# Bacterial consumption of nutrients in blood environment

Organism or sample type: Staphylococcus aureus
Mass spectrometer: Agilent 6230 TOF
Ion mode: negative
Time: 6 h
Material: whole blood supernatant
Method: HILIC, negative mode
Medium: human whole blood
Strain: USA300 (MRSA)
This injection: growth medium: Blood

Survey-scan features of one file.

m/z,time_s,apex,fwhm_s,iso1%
446.877,1178,6.1e3,9,-
283.005,1179,7.1e3,9,-
422.857,1179,6.2e3,7,-
1038.015,1180,8.3e3,19,-
464.847,1180,6.3e3,71,-
290.934,1183,9.3e3,22,-
352.918,1184,7.8e3,17,-
486.869,1184,7.0e3,24,-
111.854,1185,1.3e4,12,-
356.914,1185,1.1e4,171,-
360.888,1185,6.1e3,24,-
281.005,1186,8.9e3,6,-
528.843,1186,6.2e3,27,-
128.974,1187,1.5e4,29,-
444.889,1187,8.4e3,29,-
1035.801,1187,8.2e3,7,-
318.928,1187,7.1e3,33,-
283.002,1187,6.9e3,10,-
400.896,1188,6.6e3,32,-
282.939,1189,1.3e4,88,-
354.921,1189,7.4e3,9,-
338.899,1189,6.7e3,19,-
368.899,1192,1.2e4,105,-
514.850,1192,6.2e3,20,-
566.855,1193,8.7e3,180,-
236.949,1193,7.2e3,48,-
240.933,1194,8.8e3,7,-
205.960,1194,7.6e3,53,-
456.872,1195,6.3e3,30,-
1038.007,1197,8.7e3,38,-
155.006,1198,3.3e4,101,-
268.971,1198,6.7e3,7,-
538.831,1198,6.0e3,20,-
90.130,1199,1.5e4,13,-
289.944,1199,9.5e3,12,-
486.868,1199,6.9e3,30,-
240.930,1200,1.0e4,65,-
489.886,1200,6.6e3,135,-
434.869,1200,6.3e3,77,-
436.874,1201,7.3e3,15,-
284.951,1201,6.3e3,11,-
1035.798,1202,1.2e4,7,-
1038.022,1202,8.6e3,18,-
354.927,1202,8.2e3,14,-
470.864,1202,6.0e3,19,-
252.933,1203,6.9e3,27,-
195.935,1203,6.6e3,16,-
1021.631,1204,1.2e4,7,-
281.005,1204,9.0e3,14,-
360.887,1204,6.3e3,11,-
160.974,1205,9.7e3,210,-
484.868,1205,7.3e3,19,-
532.831,1205,6.6e3,45,-
312.908,1206,7.8e3,186,-
506.861,1206,7.4e3,20,-
446.879,1206,7.4e3,39,-
490.868,1206,6.8e3,18,-
456.866,1206,6.5e3,8,-
490.878,1207,7.1e3,11,-
342.992,1208,8.0e3,57,-
566.854,1208,7.7e3,11,-
484.872,1210,7.5e3,35,-
221.955,1210,6.1e3,7,-
444.881,1211,6.9e3,4,-
482.862,1211,6.7e3,19,-
362.931,1212,9.2e3,38,-
284.945,1212,7.7e3,18,-
211.960,1213,9.7e3,19,-
175.964,1213,8.6e3,68,-
452.860,1213,6.5e3,27,-
137.007,1214,7.4e3,45,-
436.878,1214,7.3e3,46,-
470.865,1214,6.1e3,11,-
216.021,1216,6.4e3,88,-
354.921,1217,8.9e3,14,-
374.907,1217,7.2e3,64,-
474.874,1217,6.6e3,58,-
211.957,1219,9.0e3,16,-
322.922,1219,7.4e3,90,-
566.852,1220,6.6e3,7,-
195.935,1221,6.8e3,12,-
317.941,1222,8.2e3,29,-
190.936,1222,6.6e3,12,-
532.835,1223,7.5e3,9,-
90.131,1224,1.6e4,10,-
212.955,1224,1.1e4,6,-
89.023,1224,6.0e3,161,-
196.948,1226,1.1e4,68,-
444.888,1226,8.4e3,49,-
454.856,1226,7.2e3,52,-
456.872,1226,6.1e3,25,-
530.833,1226,6.0e3,23,-
281.940,1227,1.1e4,311,-
284.950,1227,6.4e3,8,-
276.928,1229,6.1e3,12,-
550.862,1230,8.8e3,126,-
396.907,1230,6.9e3,41,-
506.869,1231,9.2e3,50,-
374.905,1231,6.5e3,25,-
468.866,1231,6.5e3,23,-
398.903,1232,8.5e3,116,-
258.925,1233,7.3e3,14,-
157.007,1234,9.0e3,95,-
91.560,1234,8.0e3,7,-
400.900,1234,6.3e3,41,-
128.973,1235,1.5e4,36,-
464.847,1235,6.4e3,37,-
209.957,1236,1.9e4,33,-
290.935,1236,1.1e4,86,-
236.948,1236,6.9e3,14,-
116.954,1236,6.8e3,8,-
190.934,1237,6.2e3,14,-
155.006,1239,3.2e4,54,-
262.929,1239,1.0e4,169,-
294.894,1239,8.2e3,14,-
474.871,1239,7.1e3,21,-
145.047,1239,6.2e3,265,-
294.947,1240,8.2e3,14,-
446.885,1240,6.4e3,8,-
128.977,1241,1.4e4,7,-
289.940,1241,9.2e3,28,-
284.944,1241,7.0e3,13,-
1037.997,1242,9.4e3,15,-
456.870,1242,6.1e3,8,-
424.879,1242,6.0e3,5,-
281.005,1243,9.8e3,31,-
354.922,1243,9.3e3,31,-
205.959,1243,7.9e3,27,-
462.851,1243,7.4e3,143,-
466.878,1243,7.3e3,9,-
362.881,1244,1.7e4,161,-
250.962,1244,1.1e4,133,-
196.950,1244,1.1e4,60,-
656.872,1244,7.6e3,11,-
221.956,1244,7.2e3,68,-
206.960,1244,6.5e3,20,-
258.921,1245,8.0e3,43,-
448.861,1245,7.1e3,102,-
335.927,1245,6.0e3,45,-
211.956,1246,9.2e3,15,-
452.857,1246,8.2e3,44,38
482.856,1246,6.2e3,16,-
235.032,1247,6.2e3,144,-
212.954,1249,1.3e4,12,-
338.899,1249,7.0e3,70,-
318.935,1249,6.6e3,9,-
190.930,1249,6.6e3,7,-
274.948,1250,1.4e4,22,-
236.951,1250,8.4e3,16,-
284.941,1252,6.8e3,11,-
522.829,1253,8.1e3,9,-
470.868,1253,7.1e3,79,-
474.879,1253,6.1e3,19,-
528.839,1253,6.0e3,14,-
240.931,1254,1.1e4,54,-
312.906,1254,7.6e3,20,-
342.993,1254,7.2e3,14,-
209.956,1255,1.7e4,8,-
489.889,1256,6.0e3,21,-
211.959,1257,9.1e3,11,-
422.855,1257,6.7e3,25,-
318.930,1257,6.5e3,39,-
582.838,1257,6.0e3,20,-
262.933,1258,1.0e4,7,-
482.861,1259,6.9e3,20,-
212.958,1260,1.4e4,56,-
486.867,1260,7.2e3,48,-
374.907,1261,7.3e3,43,-
137.007,1261,6.8e3,38,-
206.957,1263,7.8e3,21,-
468.865,1263,6.7e3,46,-
240.934,1264,9.4e3,13,-
500.852,1264,7.6e3,305,-
283.003,1265,7.8e3,133,-
446.880,1265,7.4e3,32,-
466.877,1265,6.5e3,13,-
456.871,1265,6.2e3,21,-
90.132,1266,1.5e4,41,-
352.914,1266,8.3e3,25,-
466.869,1266,7.3e3,15,-
524.830,1266,6.5e3,19,-
1021.583,1267,1.2e4,10,-
294.946,1267,7.8e3,11,-
209.956,1269,1.7e4,11,-
116.951,1269,6.5e3,14,-
335.926,1269,6.5e3,36,-
346.907,1270,1.2e4,135,-
460.869,1270,7.7e3,49,-
522.834,1271,7.9e3,59,-
211.960,1272,9.5e3,5,-
444.889,1272,8.7e3,16,-
342.993,1272,8.3e3,39,-
205.961,1272,8.2e3,103,-
1021.632,1274,1.3e4,13,-
352.918,1275,8.6e3,19,-
590.813,1275,6.0e3,7,-
175.963,1276,9.1e3,8,-
490.874,1276,7.5e3,45,-
440.879,1278,9.9e3,256,-
160.974,1279,1.0e4,33,-
